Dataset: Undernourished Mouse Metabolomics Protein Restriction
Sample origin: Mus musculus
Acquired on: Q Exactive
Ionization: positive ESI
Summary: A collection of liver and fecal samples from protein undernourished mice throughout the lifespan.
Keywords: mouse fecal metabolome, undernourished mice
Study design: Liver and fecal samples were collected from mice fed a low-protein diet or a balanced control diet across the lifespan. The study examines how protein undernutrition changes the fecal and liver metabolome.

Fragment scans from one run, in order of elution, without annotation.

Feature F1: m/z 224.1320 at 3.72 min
[224.1315, 100]
[200.9759, 4]
[165.0573, 41]
[155.9769, 5]
[121.0667, 21]
[119.0512, 8]
[113.9654, 3]
[105.0464, 3]
[95.0509, 4]
[93.0714, 68]
[91.0556, 17]
[79.0555, 23]
[60.0819, 7]
[58.0663, 13]

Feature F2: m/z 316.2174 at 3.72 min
[316.2163, 52]
[128.1089, 5]
[123.1187, 17]
[115.0407, 6]
[102.0929, 100]
[95.0868, 3]
[86.0977, 4]
[84.0820, 12]
[81.0711, 16]
[67.0553, 2]
[62.0612, 6]

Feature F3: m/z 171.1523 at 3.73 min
[171.1518, 100]
[148.9789, 20]
[135.1778, 4]
[135.0817, 3]
[130.9685, 10]
[125.0977, 4]
[122.9598, 4]
[111.0456, 7]
[89.9413, 11]
[89.0723, 99]
[83.0868, 23]
[78.8976, 3]
[72.0455, 87]
[55.0553, 22]

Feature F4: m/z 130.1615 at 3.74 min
[130.1611, 100]
[89.9413, 1]
[88.1135, 51]
[87.0054, 6]
[86.0976, 2]
[84.0819, 2]
[84.0457, 2]
[78.0000, 1]
[74.0975, 10]
[74.0248, 5]
[71.9304, 1]
[57.0710, 8]

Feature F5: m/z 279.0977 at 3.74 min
[279.0973, 100]
[219.0602, 34]
[205.0893, 3]
[204.0471, 10]
[201.0497, 26]
[173.0538, 6]
[156.0137, 4]
[149.0257, 65]
[124.0892, 12]
[108.0461, 8]
[105.0711, 2]
[95.0508, 2]
[92.0509, 7]
[57.0711, 2]

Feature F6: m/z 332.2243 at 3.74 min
[259.1951, 9]
[203.1310, 7]
[201.1266, 45]
[173.1312, 100]
[129.1040, 7]
[128.1088, 16]
[121.1031, 5]
[101.0726, 25]
[86.0977, 14]
[84.0455, 6]
[74.0612, 26]
[72.0819, 45]
[58.0662, 9]
[56.0506, 11]

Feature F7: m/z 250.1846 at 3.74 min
[250.1838, 80]
[242.1715, 3]
[158.1201, 20]
[155.0160, 3]
[91.0557, 100]
[64.0163, 3]
[58.0663, 14]

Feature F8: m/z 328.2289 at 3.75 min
[278.9740, 4]
[235.2813, 4]
[215.1419, 8]
[213.1632, 21]
[185.1679, 32]
[160.8187, 4]
[149.1830, 5]
[116.0725, 100]
[103.0164, 4]
[96.0076, 4]
[86.0977, 60]
[72.0819, 60]
[70.0663, 39]

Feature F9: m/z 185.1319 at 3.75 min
[185.1313, 23]
[168.1046, 6]
[161.9720, 8]
[133.9772, 4]
[132.9689, 4]
[126.0934, 100]
[117.9815, 33]
[116.9738, 32]
[115.9659, 4]
[114.9580, 14]
[83.0868, 50]
[69.0348, 3]
[58.9439, 3]
[55.0554, 27]

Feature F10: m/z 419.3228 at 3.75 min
[396.9779, 4]
[357.4011, 5]
[339.2320, 27]
[276.2006, 14]
[149.0257, 98]
[127.1499, 8]
[123.8541, 4]
[86.0977, 16]
[85.1024, 52]
[84.0822, 11]
[72.0819, 6]
[71.0866, 100]
[65.0399, 4]
[57.0710, 46]

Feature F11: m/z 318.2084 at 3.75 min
[187.1107, 42]
[173.1309, 5]
[159.1153, 100]
[132.1041, 5]
[114.0932, 18]
[87.0566, 15]
[86.0977, 18]
[72.0819, 60]
[70.0298, 2]
[60.0455, 20]
[55.0554, 3]

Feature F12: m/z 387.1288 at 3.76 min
[307.1710, 6]
[289.1607, 4]
[182.0840, 68]
[166.0895, 3]
[164.0731, 100]
[152.0727, 4]
[138.0935, 15]
[136.0780, 48]
[126.0935, 9]
[124.0778, 10]
[110.0731, 5]
[86.0978, 5]
[72.0820, 4]
[70.0663, 4]

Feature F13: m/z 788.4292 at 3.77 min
[788.4268, 76]
[269.1285, 10]
[241.1331, 46]
[215.1422, 6]
[199.1112, 8]
[197.1313, 8]
[189.0895, 7]
[140.0841, 9]
[112.0886, 40]
[102.0567, 17]
[86.0977, 26]
[84.0458, 14]
[70.0663, 100]
[60.0568, 6]

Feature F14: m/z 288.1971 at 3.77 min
[157.0996, 33]
[143.1204, 4]
[132.1040, 16]
[129.1042, 100]
[86.0977, 30]
[72.0819, 92]
[55.0553, 3]

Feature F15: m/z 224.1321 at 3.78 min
[224.1313, 100]
[165.0573, 34]
[155.9767, 3]
[121.0666, 19]
[119.0512, 7]
[105.0464, 4]
[103.0558, 3]
[95.0508, 5]
[93.0713, 61]
[91.0556, 15]
[79.0554, 22]
[77.0398, 3]
[60.0819, 8]
[58.0663, 14]

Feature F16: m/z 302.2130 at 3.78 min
[231.1728, 3]
[203.1425, 2]
[171.1155, 40]
[157.1360, 7]
[143.1202, 66]
[140.9026, 2]
[132.1038, 7]
[86.0977, 26]
[72.0819, 100]
[55.0553, 4]

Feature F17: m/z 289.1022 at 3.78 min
[289.1015, 100]
[272.0757, 2]
[271.0903, 3]
[243.0953, 4]
[158.1031, 4]
[157.0996, 16]
[132.1040, 8]
[130.1081, 8]
[129.1043, 45]
[87.1009, 2]
[86.0977, 14]
[73.0852, 6]
[72.0819, 49]
[55.0554, 3]

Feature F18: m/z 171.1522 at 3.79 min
[171.1518, 100]
[148.9792, 20]
[130.9685, 8]
[111.0456, 5]
[107.9521, 7]
[89.9412, 9]
[89.0723, 81]
[86.0977, 6]
[83.0867, 30]
[72.0819, 19]
[72.0455, 93]
[59.0905, 3]
[55.0553, 19]

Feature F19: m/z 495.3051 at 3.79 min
[495.3043, 100]
[466.2758, 7]
[421.2203, 7]
[271.1006, 8]
[253.0892, 10]
[225.0943, 28]
[213.0935, 7]
[155.1202, 15]
[113.0725, 8]
[112.1138, 35]
[100.0773, 27]
[98.0979, 8]
[84.0821, 32]
[58.0663, 6]

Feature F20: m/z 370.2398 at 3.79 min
[370.2392, 91]
[324.2327, 15]
[156.0792, 16]
[112.0888, 5]
[110.0731, 100]
[95.0619, 13]
[93.0462, 6]
[83.0617, 10]
[81.0714, 3]

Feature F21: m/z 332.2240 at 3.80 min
[259.1941, 9]
[203.1310, 8]
[201.1265, 46]
[173.1312, 100]
[139.1140, 7]
[129.1044, 7]
[128.1091, 16]
[121.1030, 5]
[101.0725, 25]
[86.0977, 15]
[84.0457, 6]
[74.0612, 29]
[72.0819, 43]
[56.0507, 8]

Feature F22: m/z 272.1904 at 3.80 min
[272.1897, 86]
[160.0325, 3]
[140.1462, 7]
[133.0338, 15]
[123.1187, 19]
[115.0406, 7]
[112.0881, 3]
[95.0872, 4]
[87.0277, 5]
[86.0977, 3]
[84.0820, 7]
[81.0711, 15]
[61.0119, 3]
[58.0663, 100]

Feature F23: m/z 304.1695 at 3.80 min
[304.1715, 22]
[208.8860, 3]
[205.1001, 52]
[188.0735, 60]
[170.0641, 3]
[159.0939, 12]
[146.0624, 23]
[144.1236, 3]
[144.0832, 8]
[143.1201, 4]
[132.0829, 8]
[113.0616, 9]
[72.0819, 100]
[55.0553, 10]

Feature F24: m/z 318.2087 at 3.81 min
[254.2180, 3]
[219.1368, 17]
[201.1264, 4]
[196.8107, 2]
[187.1107, 56]
[173.1307, 7]
[159.1153, 100]
[132.1039, 16]
[114.0932, 14]
[87.0566, 10]
[86.0977, 25]
[72.0819, 98]
[60.0455, 26]
[55.0553, 7]

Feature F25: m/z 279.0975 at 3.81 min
[279.0970, 100]
[219.0602, 35]
[205.0888, 2]
[204.0476, 13]
[201.0490, 21]
[173.0542, 4]
[156.0140, 6]
[149.0257, 74]
[124.0890, 15]
[121.0299, 2]
[108.0462, 14]
[92.0508, 8]
[72.0819, 3]
[57.0709, 4]

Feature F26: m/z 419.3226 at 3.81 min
[327.2448, 4]
[249.1314, 5]
[217.8934, 3]
[149.0258, 87]
[127.1500, 8]
[86.0978, 7]
[85.1025, 53]
[72.0819, 24]
[71.0867, 100]
[70.0661, 6]
[57.0710, 50]

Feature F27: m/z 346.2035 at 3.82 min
[247.1327, 13]
[229.1216, 6]
[215.1056, 51]
[201.1264, 10]
[187.1107, 76]
[169.0996, 6]
[142.0884, 12]
[141.1047, 6]
[132.1039, 14]
[127.0888, 12]
[88.0406, 10]
[86.0978, 31]
[72.0819, 100]
[55.0554, 9]

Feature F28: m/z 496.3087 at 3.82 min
[496.3062, 100]
[226.0978, 10]
[225.0943, 22]
[155.1202, 17]
[129.1405, 8]
[113.0728, 10]
[112.1137, 29]
[100.0773, 28]
[98.0979, 9]
[86.0977, 41]
[84.0821, 41]
[72.0819, 11]
[70.0664, 18]
[58.0661, 7]

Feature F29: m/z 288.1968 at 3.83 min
[189.1262, 4]
[157.0996, 40]
[143.1207, 2]
[132.1040, 19]
[129.1042, 95]
[86.0977, 26]
[72.0819, 100]
[55.0554, 5]

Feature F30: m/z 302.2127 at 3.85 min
[203.1425, 11]
[171.1155, 45]
[157.1363, 2]
[143.1202, 50]
[132.1042, 14]
[86.0978, 15]
[72.0819, 100]
[55.0554, 6]

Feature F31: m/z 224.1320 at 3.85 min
[224.1316, 100]
[165.0572, 44]
[155.9768, 3]
[121.0667, 23]
[119.0513, 9]
[105.0464, 4]
[103.0558, 3]
[95.0504, 4]
[93.0714, 82]
[91.0556, 19]
[79.0555, 25]
[77.0398, 3]
[60.0819, 8]
[58.0663, 14]

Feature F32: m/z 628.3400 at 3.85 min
[415.2245, 71]
[284.1281, 14]
[243.1376, 6]
[197.1311, 9]
[187.0742, 5]
[186.1266, 5]
[155.0840, 21]
[141.1045, 4]
[132.1042, 4]
[127.0884, 17]
[86.0978, 11]
[84.0456, 7]
[72.0820, 14]
[70.0662, 100]

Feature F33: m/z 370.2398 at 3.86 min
[370.2389, 90]
[324.2329, 16]
[156.0791, 17]
[112.0887, 4]
[111.0569, 3]
[110.0730, 100]
[95.0871, 3]
[95.0619, 13]
[93.0462, 7]
[83.0616, 11]

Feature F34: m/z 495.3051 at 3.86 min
[495.3045, 100]
[466.2787, 8]
[271.0999, 8]
[253.0906, 10]
[225.0940, 22]
[155.1205, 21]
[112.1138, 23]
[100.0772, 19]
[98.0979, 9]
[86.0977, 7]
[84.0820, 35]
[72.0819, 11]
[70.0662, 11]
[56.0506, 7]

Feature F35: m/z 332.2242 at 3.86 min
[259.1948, 11]
[233.1533, 25]
[203.1310, 9]
[201.1263, 46]
[173.1313, 33]
[139.1141, 6]
[132.1039, 12]
[128.1090, 19]
[121.1030, 7]
[86.0978, 22]
[74.0611, 45]
[72.0819, 100]
[56.0505, 8]
[55.0554, 8]

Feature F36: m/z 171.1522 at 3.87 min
[171.1518, 100]
[153.0943, 5]
[148.9794, 25]
[130.9689, 10]
[125.9628, 4]
[111.0454, 4]
[107.9521, 7]
[107.0874, 5]
[89.9413, 10]
[89.0723, 81]
[83.0868, 26]
[72.0820, 8]
[72.0455, 96]
[55.0553, 26]

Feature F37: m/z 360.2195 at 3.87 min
[261.1491, 5]
[243.1380, 13]
[229.1215, 33]
[213.1266, 4]
[201.1265, 33]
[197.1318, 6]
[132.1038, 9]
[120.0820, 4]
[102.0565, 18]
[86.0977, 22]
[84.0457, 11]
[72.0819, 100]
[70.0662, 21]
[55.0553, 10]

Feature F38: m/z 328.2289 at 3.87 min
[328.2277, 19]
[276.2274, 3]
[229.1584, 19]
[215.1424, 23]
[211.1468, 7]
[197.1314, 4]
[183.1514, 5]
[169.1361, 10]
[158.0342, 3]
[116.0724, 9]
[98.0615, 3]
[86.0977, 7]
[72.0821, 13]
[70.0663, 100]

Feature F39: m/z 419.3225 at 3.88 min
[153.1709, 3]
[149.0257, 90]
[127.1496, 6]
[121.0306, 5]
[110.0731, 4]
[86.0977, 10]
[85.1026, 50]
[72.0818, 21]
[71.0867, 100]
[70.0664, 4]
[57.0710, 49]
[53.9109, 4]

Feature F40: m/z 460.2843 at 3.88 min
[397.3919, 6]
[364.7745, 6]
[314.2121, 7]
[260.1643, 34]
[201.1268, 24]
[173.1315, 37]
[147.0786, 55]
[130.0520, 27]
[129.1045, 5]
[87.0566, 7]
[86.0977, 100]
[84.0457, 11]
[72.0820, 20]
[60.0456, 6]

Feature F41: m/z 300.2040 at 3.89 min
[300.2034, 56]
[216.1262, 23]
[202.1105, 22]
[193.1420, 58]
[159.0678, 14]
[145.0520, 12]
[123.1189, 49]
[115.0410, 9]
[102.0929, 100]
[99.0457, 18]
[84.0823, 27]
[81.0711, 32]
[67.0553, 12]
[62.0612, 11]

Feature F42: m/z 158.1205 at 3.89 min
[158.1200, 81]
[153.9585, 15]
[146.9634, 32]
[135.9476, 34]
[128.9528, 72]
[125.9630, 14]
[112.1139, 15]
[107.9522, 16]
[97.0664, 50]
[90.9488, 20]
[72.9382, 44]
[69.0710, 38]
[55.9355, 100]
[55.0554, 13]

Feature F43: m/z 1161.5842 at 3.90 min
[286.1081, 17]
[226.0852, 15]
[217.0844, 16]
[201.1266, 22]
[173.1312, 82]
[157.0632, 18]
[147.0787, 22]
[129.0682, 22]
[102.0565, 43]
[86.0977, 100]
[84.0457, 29]
[72.0819, 15]
[70.0663, 50]
[60.0455, 50]

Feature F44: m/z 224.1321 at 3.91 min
[224.1315, 100]
[165.0573, 38]
[155.9766, 4]
[141.9608, 4]
[121.0667, 23]
[119.0511, 7]
[105.0466, 3]
[103.0556, 2]
[95.0506, 4]
[93.0714, 63]
[91.0556, 19]
[79.0555, 24]
[60.0819, 9]
[58.0662, 15]

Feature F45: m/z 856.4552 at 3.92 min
[643.3394, 27]
[397.2136, 11]
[369.2185, 6]
[284.1283, 40]
[256.1332, 8]
[197.1311, 5]
[186.1264, 7]
[155.0839, 56]
[127.0886, 29]
[102.0566, 11]
[86.0977, 24]
[84.0456, 7]
[72.0819, 24]
[70.0662, 100]

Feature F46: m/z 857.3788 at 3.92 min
[644.3421, 17]
[643.3395, 21]
[397.2134, 10]
[285.1322, 9]
[284.1285, 38]
[186.1266, 7]
[155.0839, 56]
[127.0886, 25]
[102.0565, 11]
[86.0977, 35]
[84.0457, 10]
[72.0819, 23]
[71.0695, 7]
[70.0663, 100]

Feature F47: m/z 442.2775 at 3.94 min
[442.2764, 100]
[425.2492, 7]
[277.1954, 6]
[276.2114, 6]
[220.1364, 5]
[206.1207, 98]
[205.1367, 22]
[149.0623, 10]
[112.1139, 6]
[107.0508, 69]
[100.0772, 6]
[86.0979, 5]
[84.0822, 5]
[72.0819, 75]

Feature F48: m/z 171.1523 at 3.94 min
[171.1518, 100]
[148.9795, 15]
[144.0245, 3]
[130.9684, 8]
[125.0979, 4]
[89.9412, 9]
[89.0723, 78]
[83.0867, 32]
[72.0455, 97]
[69.0712, 3]
[55.0554, 19]

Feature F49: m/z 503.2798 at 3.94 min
[503.2816, 3]
[372.1831, 11]
[261.1480, 15]
[243.1375, 56]
[231.1008, 3]
[215.1424, 20]
[197.1315, 12]
[132.1038, 17]
[120.0820, 2]
[102.0566, 19]
[86.0977, 100]
[84.0457, 25]
[72.0819, 4]
[70.0663, 3]

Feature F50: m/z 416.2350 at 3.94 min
[416.2340, 100]
[216.1264, 98]
[202.1103, 43]
[164.0732, 11]
[159.0676, 41]
[145.0519, 19]
[123.1188, 45]
[115.0410, 17]
[110.0729, 13]
[102.0929, 25]
[99.0457, 35]
[86.0977, 13]
[84.0821, 31]
[81.0712, 34]

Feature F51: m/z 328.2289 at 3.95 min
[328.2285, 11]
[231.1742, 4]
[197.1317, 26]
[196.1591, 2]
[169.1363, 30]
[116.0727, 15]
[86.0978, 3]
[72.0818, 19]
[70.0662, 100]
[55.0555, 3]

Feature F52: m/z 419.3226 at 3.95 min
[167.0362, 4]
[149.0258, 87]
[127.1502, 10]
[116.8678, 4]
[86.0976, 8]
[85.1025, 56]
[72.0818, 10]
[71.0867, 100]
[57.0710, 45]

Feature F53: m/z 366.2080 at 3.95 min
[267.1381, 17]
[201.1268, 56]
[173.1311, 74]
[166.0887, 25]
[136.0776, 11]
[128.1091, 30]
[120.0826, 38]
[110.0726, 7]
[86.0977, 6]
[84.0822, 8]
[74.0611, 43]
[72.0819, 100]
[56.0507, 8]
[55.0553, 6]

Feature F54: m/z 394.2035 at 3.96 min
[353.9149, 6]
[229.1212, 36]
[201.1269, 33]
[183.1162, 9]
[166.0889, 22]
[140.9963, 4]
[138.0936, 6]
[120.0827, 35]
[102.0565, 20]
[96.0459, 5]
[86.0976, 10]
[84.0457, 22]
[72.0819, 100]
[55.0553, 9]

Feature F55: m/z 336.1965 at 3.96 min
[318.2707, 2]
[237.1274, 7]
[171.1154, 38]
[166.0891, 25]
[159.0934, 3]
[143.1202, 49]
[136.9116, 2]
[125.0983, 2]
[120.0827, 31]
[109.0666, 3]
[86.0976, 3]
[72.0819, 100]
[56.0504, 3]
[55.0553, 7]

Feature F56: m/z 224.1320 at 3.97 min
[224.1313, 100]
[200.9756, 4]
[165.0572, 34]
[155.9768, 4]
[121.0667, 23]
[119.0508, 9]
[105.0463, 4]
[95.0505, 4]
[93.0713, 73]
[91.0557, 21]
[79.0554, 23]
[60.0819, 8]
[58.0662, 13]
[53.0396, 3]

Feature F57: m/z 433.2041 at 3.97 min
[308.1174, 100]
[290.1063, 16]
[262.1111, 17]
[244.1007, 17]
[233.1532, 14]
[216.1056, 43]
[162.0939, 16]
[149.0258, 11]
[86.0978, 13]
[85.1025, 15]
[74.0612, 12]
[72.0819, 12]
[71.0867, 20]
[57.0710, 12]

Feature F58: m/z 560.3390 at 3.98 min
[429.2415, 5]
[348.1813, 10]
[342.2077, 8]
[330.1711, 11]
[219.1376, 6]
[213.1631, 21]
[185.1678, 26]
[132.1040, 19]
[126.0569, 6]
[102.0564, 6]
[86.0977, 100]
[84.0456, 6]
[72.0819, 38]
[60.0455, 6]

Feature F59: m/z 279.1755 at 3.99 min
[279.1741, 7]
[219.0602, 8]
[204.0470, 9]
[201.0498, 5]
[166.0886, 5]
[156.0138, 5]
[149.0258, 18]
[124.0891, 8]
[120.0827, 19]
[108.0460, 6]
[92.0509, 5]
[86.0978, 100]
[69.0710, 10]

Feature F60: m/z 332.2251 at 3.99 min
[259.1939, 7]
[203.1316, 9]
[201.1267, 37]
[173.1312, 100]
[139.1139, 6]
[132.1041, 8]
[128.1090, 16]
[121.1029, 5]
[93.0712, 4]
[87.0568, 12]
[86.0977, 93]
[81.0712, 4]
[69.0708, 10]
[60.0456, 20]

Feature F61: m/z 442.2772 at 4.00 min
[442.2764, 100]
[425.2484, 6]
[277.1962, 7]
[276.2118, 5]
[220.1355, 6]
[206.1207, 88]
[205.1369, 18]
[149.0621, 12]
[112.1139, 4]
[107.0508, 67]
[100.0774, 6]
[84.0820, 5]
[72.0819, 69]
[70.0662, 5]

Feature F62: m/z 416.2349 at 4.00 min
[416.2339, 100]
[216.1265, 32]
[202.1104, 79]
[159.0678, 14]
[145.0519, 40]
[123.1188, 29]
[115.0408, 14]
[102.0929, 14]
[101.0249, 12]
[99.0456, 21]
[86.0977, 13]
[84.0821, 28]
[81.0712, 34]
[70.0661, 11]

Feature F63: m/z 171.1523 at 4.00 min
[171.1519, 100]
[162.8598, 4]
[148.9791, 18]
[130.9687, 11]
[125.0976, 6]
[91.0561, 4]
[89.9414, 9]
[89.0724, 91]
[85.9785, 4]
[83.0867, 35]
[79.0556, 5]
[72.0817, 8]
[72.0456, 100]
[55.0554, 30]

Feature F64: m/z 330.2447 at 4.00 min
[231.1736, 3]
[199.1472, 24]
[185.1681, 3]
[171.1518, 34]
[132.1042, 2]
[86.0977, 8]
[72.0819, 100]
[55.0553, 5]

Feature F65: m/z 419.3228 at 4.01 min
[289.0574, 4]
[159.0944, 4]
[149.0258, 87]
[127.1503, 8]
[86.0978, 6]
[85.1026, 47]
[84.9422, 4]
[84.0823, 4]
[72.0819, 9]
[71.0867, 100]
[57.0736, 7]
[57.0710, 48]
[55.0787, 3]

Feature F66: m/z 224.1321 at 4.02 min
[224.1316, 100]
[200.9756, 4]
[165.0572, 36]
[155.9766, 4]
[121.0667, 19]
[119.0510, 6]
[113.9657, 3]
[105.0464, 4]
[95.0508, 6]
[93.0714, 72]
[91.0557, 18]
[79.0555, 22]
[60.0819, 10]
[58.0663, 13]

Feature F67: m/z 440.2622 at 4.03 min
[440.2612, 73]
[308.3790, 5]
[294.2228, 22]
[277.8317, 5]
[277.1949, 7]
[206.1206, 57]
[204.1056, 21]
[147.0463, 100]
[119.0511, 27]
[107.0509, 33]
[91.0555, 9]
[86.0978, 5]
[72.0819, 51]
[70.0663, 7]

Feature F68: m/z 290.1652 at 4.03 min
[290.1642, 17]
[273.1368, 27]
[227.1305, 38]
[169.0887, 100]
[167.1094, 11]
[139.1144, 15]
[127.0775, 32]
[123.1187, 11]
[123.0824, 23]
[121.1032, 17]
[111.0459, 24]
[109.0665, 36]
[101.0613, 23]
[81.0711, 17]

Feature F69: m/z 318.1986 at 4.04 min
[286.3037, 3]
[205.1007, 35]
[188.0735, 41]
[159.0947, 5]
[154.1067, 3]
[146.0622, 17]
[144.0826, 3]
[136.9939, 3]
[118.0668, 3]
[100.8621, 3]
[93.9731, 2]
[86.0977, 100]
[76.1064, 2]
[69.0710, 8]

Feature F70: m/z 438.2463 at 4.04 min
[438.2450, 41]
[292.2064, 28]
[275.1790, 8]
[274.1960, 3]
[221.1315, 3]
[218.1211, 3]
[204.1052, 50]
[203.1219, 5]
[147.0464, 100]
[119.0512, 15]
[112.1141, 2]
[91.0557, 5]
[84.0820, 2]
[72.0819, 24]

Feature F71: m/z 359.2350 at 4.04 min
[228.1382, 32]
[200.1424, 71]
[183.1154, 15]
[166.0890, 4]
[155.1203, 18]
[141.1043, 18]
[132.1041, 6]
[110.0252, 4]
[98.0253, 9]
[88.0408, 4]
[87.0567, 10]
[86.0978, 100]
[70.0663, 4]
[69.0711, 14]

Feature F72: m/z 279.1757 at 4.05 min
[279.1727, 5]
[219.0605, 18]
[204.0471, 23]
[201.0498, 12]
[166.0887, 4]
[156.0136, 10]
[149.0257, 30]
[124.0889, 22]
[120.0827, 7]
[108.0460, 16]
[92.0509, 12]
[86.0977, 100]
[69.0711, 11]
[65.0397, 3]

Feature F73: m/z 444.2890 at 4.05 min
[313.1924, 20]
[245.1896, 26]
[229.1593, 4]
[200.1061, 100]
[183.0793, 29]
[172.1104, 5]
[166.0522, 24]
[138.0568, 7]
[89.0723, 66]
[86.0977, 68]
[84.0455, 9]
[72.0819, 6]
[70.0662, 9]
[69.0711, 6]

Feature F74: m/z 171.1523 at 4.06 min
[171.1519, 100]
[148.9797, 15]
[130.9683, 8]
[111.0820, 6]
[111.0464, 4]
[107.9526, 4]
[89.9412, 11]
[89.0723, 71]
[83.0868, 20]
[79.0551, 5]
[72.0455, 85]
[71.9304, 5]
[69.0709, 4]
[55.0554, 20]

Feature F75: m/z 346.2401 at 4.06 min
[282.1869, 5]
[233.1522, 5]
[215.1419, 30]
[187.1470, 100]
[143.1201, 9]
[142.1252, 18]
[101.0725, 23]
[86.0977, 66]
[84.0456, 6]
[74.0612, 41]
[70.0663, 5]
[69.0710, 6]
[58.0660, 5]
[56.0506, 9]

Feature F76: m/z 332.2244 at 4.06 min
[259.1938, 7]
[203.1313, 5]
[201.1266, 32]
[173.1312, 100]
[139.1140, 5]
[132.1039, 5]
[128.1089, 11]
[121.1031, 4]
[105.0674, 3]
[87.0567, 12]
[86.0977, 70]
[72.0820, 4]
[69.0709, 6]
[60.0455, 19]

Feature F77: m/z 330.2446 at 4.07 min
[231.1734, 4]
[199.1473, 25]
[171.1519, 31]
[86.0977, 5]
[72.0819, 100]
[55.0553, 5]

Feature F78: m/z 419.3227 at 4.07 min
[339.2329, 10]
[321.2251, 6]
[291.1107, 4]
[276.1996, 6]
[186.9872, 4]
[149.0257, 88]
[139.0133, 4]
[127.1502, 9]
[86.0978, 13]
[85.1025, 58]
[84.0822, 6]
[72.0820, 5]
[71.0867, 100]
[57.0710, 48]

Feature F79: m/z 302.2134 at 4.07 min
[302.2110, 2]
[210.8074, 2]
[195.0806, 3]
[189.1263, 9]
[171.1152, 13]
[143.1201, 18]
[132.1039, 7]
[112.1161, 2]
[86.0977, 100]
[69.0710, 9]

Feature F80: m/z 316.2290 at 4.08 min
[204.1344, 3]
[203.1306, 3]
[185.1315, 26]
[157.1360, 53]
[132.1040, 3]
[121.1029, 2]
[86.0977, 100]
[69.0710, 7]

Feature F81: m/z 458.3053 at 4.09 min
[327.2061, 10]
[228.1375, 39]
[211.1107, 11]
[194.0833, 5]
[117.1041, 17]
[86.0977, 15]
[84.0456, 9]
[83.0044, 3]
[72.0819, 100]
[70.8944, 5]
[70.0662, 11]
[55.9927, 3]
[55.0554, 7]

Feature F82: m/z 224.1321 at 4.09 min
[224.1315, 100]
[200.9755, 4]
[165.0572, 44]
[155.9771, 4]
[121.0668, 23]
[119.0511, 8]
[105.0463, 3]
[95.0505, 4]
[93.0714, 74]
[91.0556, 19]
[79.0555, 23]
[77.0396, 3]
[60.0821, 8]
[58.0663, 16]

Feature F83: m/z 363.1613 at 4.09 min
[363.1587, 17]
[345.1497, 12]
[194.0844, 60]
[166.0889, 34]
[152.0730, 100]
[148.0781, 7]
[136.0775, 9]
[134.0620, 10]
[124.0778, 12]
[120.0829, 8]
[96.0821, 7]
[86.0975, 14]
[81.0708, 7]
[70.0663, 32]

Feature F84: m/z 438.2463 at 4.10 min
[438.2448, 42]
[421.2162, 2]
[292.2066, 26]
[275.1806, 6]
[274.1949, 5]
[221.1317, 5]
[218.1210, 3]
[204.1051, 50]
[203.1216, 7]
[147.0464, 100]
[129.1407, 2]
[119.0510, 19]
[91.0557, 9]
[72.0819, 27]

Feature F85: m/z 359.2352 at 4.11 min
[228.1380, 27]
[200.1424, 71]
[183.1155, 12]
[155.1206, 19]
[141.1044, 16]
[132.1035, 5]
[113.1093, 5]
[110.0263, 4]
[98.0255, 6]
[96.0824, 5]
[87.0566, 10]
[86.0977, 100]
[84.0819, 4]
[69.0710, 9]

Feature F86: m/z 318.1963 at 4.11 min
[297.3607, 5]
[214.8312, 5]
[205.1006, 28]
[188.0739, 28]
[146.0625, 16]
[118.0676, 6]
[111.1176, 4]
[107.1252, 5]
[87.1013, 8]
[86.0978, 100]
[69.0710, 9]

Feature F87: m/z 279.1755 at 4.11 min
[279.1744, 10]
[219.0603, 4]
[204.0470, 5]
[201.0495, 4]
[166.0888, 4]
[156.0138, 2]
[149.0257, 8]
[132.1039, 2]
[124.0888, 5]
[120.0827, 100]
[108.0460, 3]
[103.0557, 4]
[92.0509, 3]
[86.0977, 44]

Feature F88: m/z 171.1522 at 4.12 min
[171.1518, 97]
[148.9795, 18]
[130.9686, 11]
[125.0979, 4]
[111.0822, 9]
[107.9523, 6]
[93.0718, 4]
[89.9413, 10]
[89.0723, 86]
[86.0977, 14]
[83.0867, 26]
[79.0553, 3]
[72.0455, 100]
[55.0554, 25]

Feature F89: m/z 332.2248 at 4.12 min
[259.1949, 11]
[203.1314, 13]
[201.1264, 33]
[173.1312, 95]
[139.1139, 10]
[132.1041, 7]
[128.1091, 10]
[121.1032, 8]
[93.0711, 3]
[87.0566, 11]
[86.0977, 100]
[81.0711, 4]
[69.0711, 10]
[60.0455, 19]

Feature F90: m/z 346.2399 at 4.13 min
[346.2375, 5]
[233.1533, 14]
[215.1423, 53]
[197.1319, 4]
[187.1470, 77]
[142.1247, 19]
[132.1040, 8]
[101.0725, 12]
[86.0977, 100]
[84.0456, 4]
[74.0612, 39]
[69.0709, 4]
[58.0661, 4]
[56.0506, 10]

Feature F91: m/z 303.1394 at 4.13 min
[303.1389, 50]
[285.1269, 22]
[257.1323, 100]
[243.1164, 13]
[229.1368, 36]
[201.1422, 13]
[171.1158, 15]
[144.1236, 14]
[143.1201, 43]
[128.0725, 10]
[87.1012, 15]
[86.0978, 76]
[84.0821, 12]
[75.0565, 13]
